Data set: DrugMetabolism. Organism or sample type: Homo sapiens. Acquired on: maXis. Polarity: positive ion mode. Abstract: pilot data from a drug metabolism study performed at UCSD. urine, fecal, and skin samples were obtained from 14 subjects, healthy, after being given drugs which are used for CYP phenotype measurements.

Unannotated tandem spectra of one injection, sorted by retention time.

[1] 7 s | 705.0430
84.077 Th / 4, 247.904 Th / 2, 268.160 Th / 2, 316.879 Th / 2, 330.870 Th / 2, 428.886 Th / 3, 546.805 Th / 2, 583.500 Th / 2, 592.749 Th / 4, 606.917 Th / 1, 624.039 Th / 2, 639.802 Th / 4, 643.871 Th / 2, 643.923 Th / 3, 644.013 Th / 100, 645.013 Th / 18, 645.892 Th / 2, 646.021 Th / 7

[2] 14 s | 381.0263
80.949 Th / 7, 82.943 Th / 10, 135.935 Th / 4, 189.060 Th / 5, 191.055 Th / 4, 198.864 Th / 6, 199.987 Th / 6, 200.862 Th / 4, 203.053 Th / 94, 206.898 Th / 8, 226.012 Th / 4, 254.820 Th / 4, 255.037 Th / 11, 269.059 Th / 4, 293.000 Th / 5, 323.025 Th / 4, 379.018 Th / 5, 381.029 Th / 100

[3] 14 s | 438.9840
80.946 Th / 4, 114.890 Th / 4, 191.041 Th / 5, 196.867 Th / 3, 214.891 Th / 3, 255.034 Th / 6, 261.045 Th / 3, 323.023 Th / 3, 375.004 Th / 3, 381.020 Th / 37, 382.025 Th / 4, 390.981 Th / 4, 392.986 Th / 3, 396.996 Th / 16, 399.001 Th / 3, 403.008 Th / 100, 404.013 Th / 25, 421.028 Th / 3

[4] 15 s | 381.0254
80.947 Th / 7, 82.945 Th / 10, 162.049 Th / 5, 164.929 Th / 5, 176.039 Th / 4, 198.867 Th / 4, 199.990 Th / 4, 200.040 Th / 4, 203.054 Th / 100, 214.891 Th / 5, 255.032 Th / 13, 269.049 Th / 6, 323.020 Th / 10, 324.026 Th / 4, 324.094 Th / 4, 335.021 Th / 4, 337.042 Th / 5, 381.027 Th / 74

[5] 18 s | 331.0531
121.005 Th / 2, 138.105 Th / 3, 149.064 Th / 3, 172.030 Th / 2, 181.062 Th / 4, 201.055 Th / 3, 207.045 Th / 4, 209.025 Th / 5, 211.070 Th / 5, 225.054 Th / 6, 227.038 Th / 3, 243.066 Th / 16, 269.050 Th / 5, 287.053 Th / 20, 288.058 Th / 3, 305.069 Th / 12, 321.065 Th / 3, 331.053 Th / 100

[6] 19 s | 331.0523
125.109 Th / 3, 169.063 Th / 4, 179.054 Th / 4, 197.024 Th / 3, 203.053 Th / 5, 207.044 Th / 5, 225.059 Th / 13, 226.045 Th / 3, 243.065 Th / 13, 251.034 Th / 3, 261.078 Th / 10, 269.045 Th / 10, 270.971 Th / 3, 279.096 Th / 3, 287.053 Th / 23, 289.049 Th / 3, 305.065 Th / 12, 331.054 Th / 100

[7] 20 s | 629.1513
204.023 Th / 2, 247.069 Th / 1, 279.056 Th / 2, 315.081 Th / 13, 337.063 Th / 100, 338.066 Th / 11, 339.069 Th / 3, 629.151 Th / 6

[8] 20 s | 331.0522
134.034 Th / 3, 150.059 Th / 2, 179.051 Th / 5, 195.040 Th / 3, 200.022 Th / 4, 203.054 Th / 3, 208.013 Th / 3, 212.054 Th / 3, 225.054 Th / 23, 243.067 Th / 13, 251.035 Th / 6, 261.069 Th / 3, 269.047 Th / 7, 287.057 Th / 15, 288.059 Th / 3, 305.066 Th / 19, 306.072 Th / 6, 331.054 Th / 100

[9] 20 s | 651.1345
199.989 Th / 3, 269.047 Th / 4, 270.054 Th / 2, 287.056 Th / 1, 294.104 Th / 1, 315.081 Th / 100, 316.081 Th / 9, 317.086 Th / 3, 337.060 Th / 3, 355.031 Th / 1, 359.044 Th / 64, 360.046 Th / 8, 360.996 Th / 1, 375.031 Th / 2, 438.990 Th / 2, 562.988 Th / 1, 649.116 Th / 1, 651.133 Th / 34

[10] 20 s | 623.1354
269.936 Th / 6, 279.058 Th / 5, 287.057 Th / 8, 305.066 Th / 7, 315.082 Th / 12, 331.047 Th / 100, 332.046 Th / 15, 333.048 Th / 5, 337.061 Th / 10, 349.056 Th / 13, 393.967 Th / 9, 455.988 Th / 5, 475.989 Th / 7, 477.986 Th / 16, 540.003 Th / 43, 541.005 Th / 7, 558.021 Th / 9, 623.136 Th / 42

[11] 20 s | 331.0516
126.021 Th / 4, 172.035 Th / 3, 181.067 Th / 3, 199.038 Th / 2, 199.079 Th / 4, 203.061 Th / 3, 225.055 Th / 7, 226.064 Th / 4, 243.066 Th / 11, 261.082 Th / 4, 269.046 Th / 6, 270.049 Th / 2, 287.057 Th / 17, 288.153 Th / 4, 289.036 Th / 5, 305.067 Th / 22, 306.065 Th / 3, 331.051 Th / 100

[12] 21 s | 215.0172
86.093 Th / 7, 98.991 Th / 5, 189.089 Th / 9, 193.007 Th / 5, 215.018 Th / 100

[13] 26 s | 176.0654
150.020 Th / 18, 157.999 Th / 13, 159.080 Th / 11, 176.065 Th / 100

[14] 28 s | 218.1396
76.034 Th / 3, 85.026 Th / 23, 102.052 Th / 5, 148.880 Th / 3, 159.068 Th / 10, 166.026 Th / 6, 172.981 Th / 4, 175.030 Th / 13, 183.930 Th / 5, 189.079 Th / 4, 193.079 Th / 3, 214.998 Th / 8, 218.140 Th / 100

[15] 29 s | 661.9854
176.072 Th / 9, 183.956 Th / 9, 203.051 Th / 8, 315.084 Th / 30, 331.043 Th / 7, 361.020 Th / 9, 375.015 Th / 12, 426.052 Th / 9, 490.988 Th / 7, 518.948 Th / 11, 522.953 Th / 7, 526.948 Th / 8, 528.998 Th / 10, 576.981 Th / 7, 587.036 Th / 8, 622.031 Th / 17, 659.981 Th / 100, 661.977 Th / 14

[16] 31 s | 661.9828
203.051 Th / 10, 215.018 Th / 8, 246.114 Th / 8, 256.057 Th / 8, 315.084 Th / 14, 318.999 Th / 8, 336.857 Th / 9, 338.871 Th / 8, 353.040 Th / 8, 361.028 Th / 14, 371.005 Th / 8, 419.078 Th / 14, 453.014 Th / 10, 478.988 Th / 12, 546.053 Th / 14, 605.249 Th / 10, 622.033 Th / 23, 659.990 Th / 100

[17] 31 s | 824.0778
173.907 Th / 15, 205.057 Th / 15, 315.073 Th / 21, 338.055 Th / 9, 338.124 Th / 9, 359.045 Th / 11, 554.048 Th / 10, 556.862 Th / 11, 573.912 Th / 9, 638.511 Th / 9, 644.013 Th / 100, 645.008 Th / 17, 645.109 Th / 11, 646.087 Th / 10, 696.958 Th / 10, 714.052 Th / 11, 734.456 Th / 10, 756.039 Th / 10

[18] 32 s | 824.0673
201.090 Th / 12, 203.048 Th / 24, 243.049 Th / 9, 294.146 Th / 8, 315.081 Th / 23, 431.865 Th / 9, 539.924 Th / 10, 557.904 Th / 9, 643.913 Th / 19, 644.009 Th / 100, 645.003 Th / 10, 646.013 Th / 19, 662.023 Th / 10, 688.979 Th / 12, 716.884 Th / 9, 764.794 Th / 10, 778.942 Th / 10, 784.037 Th / 9

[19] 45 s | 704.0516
267.076 Th / 3, 268.924 Th / 2, 379.009 Th / 3, 398.004 Th / 3, 420.875 Th / 3, 512.972 Th / 3, 530.881 Th / 3, 577.845 Th / 4, 602.018 Th / 9, 636.175 Th / 2, 640.627 Th / 2, 644.013 Th / 100, 644.823 Th / 3, 644.922 Th / 2, 645.006 Th / 15, 646.456 Th / 2, 649.972 Th / 2, 678.010 Th / 3

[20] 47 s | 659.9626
220.034 Th / 65, 412.854 Th / 67, 460.858 Th / 43, 535.952 Th / 100, 548.948 Th / 63, 578.161 Th / 52, 581.023 Th / 52, 587.040 Th / 39, 587.994 Th / 93, 596.908 Th / 48, 612.730 Th / 89, 632.733 Th / 46

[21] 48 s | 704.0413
84.078 Th / 4, 143.058 Th / 3, 203.054 Th / 2, 384.942 Th / 3, 403.955 Th / 3, 416.982 Th / 1, 540.010 Th / 2, 546.454 Th / 3, 574.931 Th / 2, 598.773 Th / 3, 598.812 Th / 2, 601.984 Th / 2, 622.035 Th / 2, 643.886 Th / 2, 644.012 Th / 100, 644.125 Th / 2, 645.014 Th / 13, 646.014 Th / 12

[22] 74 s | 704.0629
408.773 Th / 1, 451.916 Th / 2, 517.996 Th / 2, 519.940 Th / 3, 547.996 Th / 3, 550.920 Th / 4, 554.871 Th / 3, 582.033 Th / 2, 601.998 Th / 2, 639.961 Th / 2, 643.936 Th / 4, 644.012 Th / 100, 644.956 Th / 3, 645.018 Th / 15, 646.003 Th / 5, 657.967 Th / 2, 662.871 Th / 2, 685.977 Th / 6

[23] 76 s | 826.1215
119.068 Th / 4, 175.034 Th / 4, 188.069 Th / 27, 205.098 Th / 31, 206.109 Th / 7, 289.943 Th / 3, 457.984 Th / 4, 514.083 Th / 4, 540.014 Th / 3, 603.901 Th / 3, 607.432 Th / 3, 622.028 Th / 100, 623.035 Th / 11, 628.919 Th / 4, 644.013 Th / 17, 702.989 Th / 6, 745.889 Th / 3, 756.053 Th / 4

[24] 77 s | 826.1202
146.061 Th / 3, 159.077 Th / 2, 188.071 Th / 10, 189.084 Th / 2, 204.983 Th / 2, 205.097 Th / 20, 206.105 Th / 6, 243.936 Th / 2, 477.953 Th / 3, 540.002 Th / 2, 558.836 Th / 2, 619.498 Th / 2, 621.811 Th / 2, 622.031 Th / 100, 622.278 Th / 2, 623.034 Th / 12, 644.009 Th / 3, 645.020 Th / 2

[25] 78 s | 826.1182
146.057 Th / 2, 188.071 Th / 17, 189.078 Th / 2, 205.097 Th / 29, 206.098 Th / 4, 249.064 Th / 2, 254.922 Th / 2, 277.008 Th / 2, 331.948 Th / 3, 332.930 Th / 2, 391.973 Th / 4, 476.002 Th / 2, 477.990 Th / 2, 540.009 Th / 5, 622.029 Th / 100, 623.034 Th / 16, 644.018 Th / 2, 663.987 Th / 2

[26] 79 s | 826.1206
118.071 Th / 2, 128.046 Th / 1, 188.071 Th / 19, 189.076 Th / 5, 205.098 Th / 16, 207.102 Th / 2, 245.935 Th / 2, 249.057 Th / 3, 250.072 Th / 2, 353.950 Th / 1, 393.968 Th / 2, 540.000 Th / 1, 593.023 Th / 1, 621.521 Th / 2, 622.029 Th / 100, 622.583 Th / 1, 623.032 Th / 11, 644.008 Th / 4

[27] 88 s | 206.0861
115.054 Th / 2, 118.064 Th / 4, 130.064 Th / 2, 132.080 Th / 3, 144.080 Th / 7, 146.059 Th / 36, 147.064 Th / 2, 159.091 Th / 9, 170.063 Th / 4, 188.071 Th / 100, 189.075 Th / 16

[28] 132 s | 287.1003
200.858 Th / 11, 242.073 Th / 6, 253.230 Th / 11, 259.082 Th / 7, 268.253 Th / 8, 269.827 Th / 4, 270.084 Th / 9, 270.813 Th / 4, 271.084 Th / 11, 287.103 Th / 100

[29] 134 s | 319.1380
212.103 Th / 6, 215.021 Th / 9, 237.102 Th / 10, 261.133 Th / 17, 266.102 Th / 10, 317.228 Th / 9, 319.138 Th / 100

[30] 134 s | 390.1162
105.044 Th / 7, 114.000 Th / 100, 115.995 Th / 7, 134.035 Th / 21, 134.059 Th / 8, 149.029 Th / 8, 166.048 Th / 23, 184.048 Th / 24, 190.052 Th / 20, 208.038 Th / 39, 209.044 Th / 10, 236.971 Th / 8, 251.052 Th / 7, 261.964 Th / 7, 267.140 Th / 7, 305.993 Th / 8, 310.054 Th / 7, 316.054 Th / 8

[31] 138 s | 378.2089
85.080 Th / 14, 98.061 Th / 22, 169.136 Th / 56, 185.115 Th / 17, 197.131 Th / 61, 198.138 Th / 16, 227.108 Th / 31, 233.993 Th / 17, 248.874 Th / 19, 268.979 Th / 14, 280.151 Th / 16, 290.138 Th / 15, 316.123 Th / 14, 328.675 Th / 100, 329.173 Th / 71, 333.201 Th / 51, 343.092 Th / 21, 376.211 Th / 18

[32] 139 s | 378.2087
86.098 Th / 11, 159.091 Th / 8, 169.135 Th / 32, 170.058 Th / 6, 197.126 Th / 16, 207.093 Th / 6, 255.111 Th / 6, 270.207 Th / 6, 294.965 Th / 7, 324.153 Th / 6, 325.164 Th / 8, 328.674 Th / 100, 329.176 Th / 34, 329.677 Th / 8, 330.680 Th / 7, 333.190 Th / 12, 333.265 Th / 6, 378.209 Th / 11

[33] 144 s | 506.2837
86.093 Th / 11, 129.104 Th / 15, 132.079 Th / 6, 159.093 Th / 21, 170.060 Th / 10, 173.137 Th / 6, 175.116 Th / 8, 351.349 Th / 8, 401.285 Th / 6, 416.242 Th / 9, 450.258 Th / 6, 459.248 Th / 6, 468.195 Th / 5, 488.319 Th / 14, 489.598 Th / 7, 502.034 Th / 6, 502.281 Th / 6, 506.283 Th / 100

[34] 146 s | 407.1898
86.087 Th / 4, 149.022 Th / 5, 162.057 Th / 6, 175.123 Th / 5, 195.060 Th / 5, 208.075 Th / 6, 211.127 Th / 4, 268.981 Th / 5, 277.178 Th / 4, 288.204 Th / 11, 299.915 Th / 5, 303.172 Th / 5, 313.124 Th / 5, 367.177 Th / 4, 369.254 Th / 4, 393.101 Th / 4, 402.294 Th / 6, 407.190 Th / 100

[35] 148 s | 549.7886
110.070 Th / 19, 133.086 Th / 3, 138.064 Th / 3, 159.092 Th / 5, 165.078 Th / 3, 169.075 Th / 6, 175.121 Th / 3, 195.083 Th / 3, 271.180 Th / 3, 296.152 Th / 13, 306.125 Th / 5, 316.128 Th / 4, 324.148 Th / 16, 325.152 Th / 2, 357.143 Th / 2, 472.753 Th / 3, 488.231 Th / 3, 549.789 Th / 100

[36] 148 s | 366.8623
86.093 Th / 19, 110.071 Th / 67, 116.069 Th / 22, 130.066 Th / 25, 156.115 Th / 14, 159.095 Th / 38, 173.131 Th / 43, 175.119 Th / 74, 261.123 Th / 14, 271.123 Th / 14, 271.177 Th / 22, 288.205 Th / 100, 296.148 Th / 32, 306.118 Th / 13, 316.101 Th / 18, 324.144 Th / 27, 354.852 Th / 21, 360.857 Th / 20

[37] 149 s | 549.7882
86.095 Th / 2, 110.071 Th / 20, 138.065 Th / 3, 159.091 Th / 5, 165.077 Th / 2, 175.121 Th / 3, 195.089 Th / 2, 199.069 Th / 2, 216.105 Th / 2, 271.181 Th / 2, 296.151 Th / 11, 316.131 Th / 2, 324.144 Th / 9, 341.178 Th / 2, 357.137 Th / 2, 433.216 Th / 2, 470.224 Th / 2, 549.789 Th / 100

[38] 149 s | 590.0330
169.061 Th / 25, 230.077 Th / 30, 240.134 Th / 100, 241.135 Th / 23, 268.130 Th / 39, 382.176 Th / 33, 497.190 Th / 33, 523.244 Th / 24, 533.947 Th / 43, 568.818 Th / 36, 576.960 Th / 31, 582.024 Th / 26, 582.986 Th / 30, 585.524 Th / 32, 585.778 Th / 79, 586.021 Th / 44, 586.283 Th / 36, 590.031 Th / 34

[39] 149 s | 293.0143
82.942 Th / 11, 132.065 Th / 24, 138.950 Th / 7, 160.062 Th / 14, 160.099 Th / 9, 161.068 Th / 6, 231.991 Th / 10, 267.981 Th / 10, 284.969 Th / 5, 293.016 Th / 100

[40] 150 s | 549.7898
83.020 Th / 3, 110.071 Th / 9, 159.091 Th / 9, 175.117 Th / 4, 289.159 Th / 3, 289.202 Th / 3, 296.146 Th / 4, 297.159 Th / 5, 324.139 Th / 6, 453.186 Th / 3, 457.246 Th / 3, 481.746 Th / 3, 492.901 Th / 3, 523.036 Th / 4, 528.770 Th / 4, 543.941 Th / 3, 548.052 Th / 3, 549.790 Th / 100

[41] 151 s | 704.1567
126.051 Th / 13, 138.055 Th / 12, 167.032 Th / 14, 173.129 Th / 18, 179.035 Th / 12, 186.077 Th / 27, 197.046 Th / 18, 201.127 Th / 20, 204.090 Th / 34, 274.092 Th / 55, 275.097 Th / 12, 292.103 Th / 35, 293.111 Th / 11, 366.135 Th / 15, 509.957 Th / 11, 560.869 Th / 11, 644.014 Th / 100, 645.016 Th / 22

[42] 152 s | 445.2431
120.079 Th / 20, 141.101 Th / 16, 152.069 Th / 15, 156.089 Th / 15, 201.122 Th / 100, 202.131 Th / 16, 229.118 Th / 91, 230.125 Th / 19, 234.128 Th / 19, 245.091 Th / 15, 314.146 Th / 13, 325.672 Th / 13, 328.190 Th / 14, 329.199 Th / 16, 339.004 Th / 16, 363.211 Th / 13, 368.194 Th / 13, 388.200 Th / 34

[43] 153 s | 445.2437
201.123 Th / 71, 228.902 Th / 9, 229.122 Th / 100, 230.125 Th / 25, 234.071 Th / 9, 269.124 Th / 49, 276.172 Th / 12, 282.164 Th / 13, 294.189 Th / 10, 328.161 Th / 10, 328.184 Th / 10, 331.188 Th / 28, 331.679 Th / 15, 335.173 Th / 9, 378.861 Th / 10, 385.880 Th / 11, 403.947 Th / 11, 429.418 Th / 9

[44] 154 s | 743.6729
197.095 Th / 6, 213.045 Th / 7, 239.096 Th / 6, 240.135 Th / 19, 337.150 Th / 8, 354.177 Th / 6, 382.171 Th / 8, 439.143 Th / 7, 456.142 Th / 8, 497.199 Th / 12, 498.199 Th / 8, 505.278 Th / 6, 578.291 Th / 8, 680.349 Th / 6, 680.860 Th / 16, 737.350 Th / 12, 738.348 Th / 6, 743.673 Th / 100

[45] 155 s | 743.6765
240.134 Th / 10, 268.131 Th / 4, 382.176 Th / 5, 497.206 Th / 6, 504.768 Th / 4, 578.305 Th / 5, 651.843 Th / 4, 654.301 Th / 4, 654.641 Th / 6, 680.353 Th / 12, 680.841 Th / 5, 731.985 Th / 4, 737.664 Th / 4, 737.996 Th / 8, 738.332 Th / 6, 738.654 Th / 4, 740.273 Th / 4, 743.677 Th / 100

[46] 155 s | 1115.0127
139.049 Th / 8, 205.099 Th / 9, 285.151 Th / 8, 376.949 Th / 8, 481.139 Th / 10, 643.996 Th / 11, 695.362 Th / 8, 866.420 Th / 8, 915.437 Th / 9, 928.818 Th / 8, 956.995 Th / 9, 1011.312 Th / 8, 1057.497 Th / 9, 1069.529 Th / 9, 1111.073 Th / 8, 1111.282 Th / 9, 1111.808 Th / 8, 1115.006 Th / 100

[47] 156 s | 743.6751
80.992 Th / 3, 169.061 Th / 3, 240.135 Th / 6, 264.064 Th / 3, 382.171 Th / 4, 497.199 Th / 3, 578.297 Th / 3, 578.803 Th / 5, 654.639 Th / 6, 680.357 Th / 10, 680.857 Th / 7, 731.998 Th / 3, 737.337 Th / 3, 737.670 Th / 7, 738.005 Th / 5, 738.331 Th / 10, 740.290 Th / 3, 743.675 Th / 100

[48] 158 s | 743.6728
201.122 Th / 2, 382.176 Th / 3, 491.771 Th / 2, 519.782 Th / 2, 578.301 Th / 2, 644.021 Th / 3, 651.838 Th / 2, 680.379 Th / 2, 680.851 Th / 4, 732.004 Th / 2, 732.659 Th / 3, 737.665 Th / 10, 737.996 Th / 6, 738.334 Th / 7, 738.672 Th / 4, 740.383 Th / 2, 740.881 Th / 3, 743.674 Th / 100

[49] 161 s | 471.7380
86.095 Th / 100, 87.098 Th / 14, 110.067 Th / 8, 132.100 Th / 42, 173.131 Th / 5, 245.188 Th / 26, 246.103 Th / 4, 296.155 Th / 8, 306.132 Th / 4, 324.144 Th / 17, 349.654 Th / 8, 383.189 Th / 7, 397.692 Th / 12, 406.182 Th / 8, 435.173 Th / 7, 436.196 Th / 6, 453.192 Th / 6, 457.218 Th / 4

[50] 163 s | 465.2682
204.890 Th / 4, 260.852 Th / 5, 272.110 Th / 6, 272.949 Th / 3, 274.083 Th / 5, 287.125 Th / 12, 332.828 Th / 5, 333.725 Th / 4, 361.012 Th / 7, 380.040 Th / 4, 397.018 Th / 4, 403.015 Th / 5, 405.091 Th / 4, 420.202 Th / 3, 430.092 Th / 3, 463.156 Th / 13, 463.249 Th / 5, 465.267 Th / 100

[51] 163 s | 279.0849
149.985 Th / 5, 219.098 Th / 4, 220.937 Th / 6, 223.065 Th / 3, 232.982 Th / 3, 246.036 Th / 4, 254.114 Th / 7, 254.992 Th / 5, 258.003 Th / 3, 261.076 Th / 15, 263.080 Th / 5, 279.086 Th / 100

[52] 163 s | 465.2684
185.116 Th / 7, 220.040 Th / 5, 229.088 Th / 6, 287.093 Th / 4, 287.124 Th / 7, 336.979 Th / 5, 337.074 Th / 6, 339.969 Th / 3, 347.167 Th / 6, 351.194 Th / 3, 416.783 Th / 3, 420.931 Th / 4, 463.005 Th / 4, 463.707 Th / 5, 465.266 Th / 100

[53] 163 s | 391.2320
98.985 Th / 4, 113.130 Th / 4, 159.069 Th / 3, 162.991 Th / 7, 166.032 Th / 22, 167.031 Th / 6, 184.044 Th / 16, 186.027 Th / 4, 196.031 Th / 4, 268.926 Th / 5, 288.824 Th / 4, 307.100 Th / 4, 318.036 Th / 5, 323.084 Th / 4, 360.010 Th / 6, 389.142 Th / 5, 389.237 Th / 7, 391.232 Th / 100

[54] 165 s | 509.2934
160.098 Th / 5, 231.018 Th / 5, 248.939 Th / 6, 257.039 Th / 6, 270.890 Th / 4, 282.045 Th / 5, 294.182 Th / 4, 319.067 Th / 4, 323.048 Th / 4, 335.035 Th / 5, 349.038 Th / 4, 352.085 Th / 5, 391.950 Th / 4, 449.994 Th / 4, 497.277 Th / 6, 506.277 Th / 5, 507.288 Th / 5, 509.293 Th / 100

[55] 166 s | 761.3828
140.069 Th / 12, 141.051 Th / 5, 229.117 Th / 7, 241.178 Th / 5, 269.118 Th / 7, 280.132 Th / 6, 328.190 Th / 8, 337.157 Th / 8, 394.909 Th / 5, 425.231 Th / 5, 426.247 Th / 5, 434.203 Th / 100, 435.206 Th / 24, 497.217 Th / 5, 648.482 Th / 5, 722.352 Th / 5, 745.483 Th / 6, 761.392 Th / 23

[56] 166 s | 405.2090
158.965 Th / 6, 159.090 Th / 11, 168.073 Th / 12, 179.055 Th / 10, 231.135 Th / 6, 260.953 Th / 9, 273.110 Th / 7, 295.070 Th / 8, 356.077 Th / 9, 359.002 Th / 6, 368.399 Th / 10, 375.137 Th / 6, 403.195 Th / 22, 405.210 Th / 100

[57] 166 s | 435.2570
286.116 Th / 3, 287.155 Th / 6, 291.120 Th / 4, 299.146 Th / 3, 301.111 Th / 3, 322.804 Th / 3, 332.010 Th / 4, 332.943 Th / 8, 376.943 Th / 3, 383.923 Th / 4, 393.094 Th / 4, 419.162 Th / 4, 435.256 Th / 100

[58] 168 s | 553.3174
86.094 Th / 8, 256.926 Th / 7, 288.927 Th / 11, 303.046 Th / 7, 311.780 Th / 6, 317.208 Th / 7, 357.063 Th / 9, 381.911 Th / 7, 394.895 Th / 8, 396.910 Th / 8, 404.901 Th / 8, 425.137 Th / 9, 427.203 Th / 6, 453.011 Th / 10, 483.462 Th / 6, 496.065 Th / 6, 550.305 Th / 8, 553.322 Th / 100

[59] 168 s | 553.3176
271.080 Th / 7, 283.103 Th / 9, 289.041 Th / 7, 335.968 Th / 7, 340.148 Th / 10, 408.010 Th / 6, 419.231 Th / 12, 430.666 Th / 9, 431.014 Th / 9, 435.226 Th / 7, 445.020 Th / 7, 462.153 Th / 8, 464.198 Th / 8, 485.015 Th / 8, 502.497 Th / 7, 520.612 Th / 8, 551.277 Th / 9, 553.318 Th / 100

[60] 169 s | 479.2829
144.009 Th / 3, 178.074 Th / 3, 203.070 Th / 2, 217.085 Th / 4, 221.033 Th / 3, 227.125 Th / 3, 237.937 Th / 3, 247.105 Th / 3, 262.966 Th / 3, 315.038 Th / 4, 327.057 Th / 3, 335.230 Th / 3, 382.700 Th / 4, 400.182 Th / 3, 419.171 Th / 3, 420.514 Th / 3, 477.272 Th / 4, 479.285 Th / 100
